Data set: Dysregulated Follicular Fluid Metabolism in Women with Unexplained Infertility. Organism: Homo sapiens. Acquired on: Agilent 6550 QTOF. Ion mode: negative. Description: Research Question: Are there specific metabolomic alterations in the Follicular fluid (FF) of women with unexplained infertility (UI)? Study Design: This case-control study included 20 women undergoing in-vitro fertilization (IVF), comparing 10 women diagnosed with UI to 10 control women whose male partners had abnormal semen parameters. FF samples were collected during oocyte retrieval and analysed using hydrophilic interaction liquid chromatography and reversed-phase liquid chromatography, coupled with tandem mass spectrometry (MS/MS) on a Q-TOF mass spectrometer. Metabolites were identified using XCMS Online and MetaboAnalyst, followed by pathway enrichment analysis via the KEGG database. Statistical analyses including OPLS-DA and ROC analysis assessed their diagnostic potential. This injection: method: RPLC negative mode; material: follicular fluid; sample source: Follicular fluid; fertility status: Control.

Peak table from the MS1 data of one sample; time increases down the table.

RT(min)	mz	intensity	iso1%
13.15	857.0146	2.1e3	-
13.15	911.0168	2.1e3	-
13.15	206.9938	2.1e3	-
13.15	941.0180	2.0e3	-
13.15	955.0245	1.7e3	-
13.15	628.5530	1.2e3	-
13.16	825.0120	2.4e3	-
13.16	132.9887	2.2e3	-
13.16	885.0166	2.2e3	-
13.16	999.0302	1.3e3	-
13.18	223.0174	2.0e3	-
13.18	909.0161	2.0e3	-
13.18	379.0736	1.5e3	-
13.22	855.0141	2.2e3	-
13.22	158.9863	1.9e3	-
13.22	968.5660	1.4e3	-
13.22	739.5259	1.1e3	-
13.27	733.0091	2.8e3	-
13.27	725.0084	2.7e3	-
13.27	795.0017	2.4e3	-
13.27	989.0164	1.8e3	-
13.27	666.0350	1.2e3	-
13.34	919.0158	2.0e3	-
13.38	833.0133	2.3e3	-
13.38	939.0166	2.0e3	-
13.38	326.0211	1.6e3	-
13.41	769.0087	2.7e3	-
13.41	188.9960	2.0e3	-
13.41	989.0065	1.5e3	-
13.41	556.3045	1.3e3	-
13.48	927.0166	1.8e3	-
13.48	852.4865	1.6e3	-
13.48	742.5315	1.2e3	-
13.48	878.5065	1.1e3	-
13.48	167.0141	1.1e3	-
13.52	783.0120	2.7e3	-
13.52	939.0095	1.7e3	-
13.52	379.0764	1.6e3	-
13.54	267.1428	1.5e3	-
13.54	481.3024	1.2e3	-
13.57	194.9869	2.8e3	-
13.57	162.0173	1.5e3	-
13.57	165.0151	1.1e3	-
13.64	397.2199	1.1e3	-
13.66	691.0059	2.8e3	-
13.66	129.8893	1.3e3	-
13.68	735.0083	2.6e3	-
13.68	823.5610	1.5e3	-
13.68	876.4862	1.2e3	-
13.73	238.9953	2.1e3	-
13.73	993.0209	1.7e3	-
13.73	959.0188	1.7e3	-
13.73	989.0171	1.7e3	-
13.76	843.0128	2.2e3	-
13.77	266.7969	1.6e3	-
13.77	874.4845	1.0e3	-
13.82	196.9877	2.8e3	-
13.82	206.9929	2.2e3	-
13.82	975.0201	1.9e3	-
13.82	840.5235	1.7e3	-
13.84	987.0217	1.7e3	-
13.85	320.7380	1.3e3	-
13.87	797.0131	2.6e3	-
13.87	795.0087	2.3e3	-
13.87	238.9915	2.2e3	-
13.92	739.5278	1.2e3	-
13.95	961.0170	1.9e3	-
13.95	144.9900	1.5e3	-
13.96	222.9942	2.7e3	-
13.96	995.0171	1.7e3	-
14.01	629.5496	1.1e3	-
14.03	721.0132	2.5e3	-
14.03	185.0005	1.3e3	-
14.03	164.9248	1.2e3	-
14.04	789.0115	2.5e3	-
14.04	326.0186	1.4e3	-
14.11	961.0196	2.0e3	-
14.11	955.0193	1.8e3	-
14.11	195.0025	1.6e3	-
14.14	628.5544	1.3e3	-
14.15	209.0005	2.2e3	-
14.15	138.9181	1.1e3	-
14.20	152.9943	2.6e3	-
14.20	196.9993	2.5e3	-
14.20	878.5054	1.2e3	-
14.22	747.0092	2.7e3	-
14.22	799.0115	2.4e3	-
14.22	823.0131	2.2e3	-
14.22	845.0094	2.1e3	-
14.22	991.0206	1.7e3	-
14.22	162.0166	1.5e3	-
14.23	817.5268	2.8e3	-
14.23	174.9959	1.7e3	-
14.23	977.0193	1.6e3	-
14.27	194.9883	2.6e3	-
14.27	847.6120	2.4e3	-
14.32	560.3237	1.2e3	-
14.32	481.3051	1.2e3	-
14.33	165.0144	1.3e3	-
14.33	546.8366	1.2e3	-
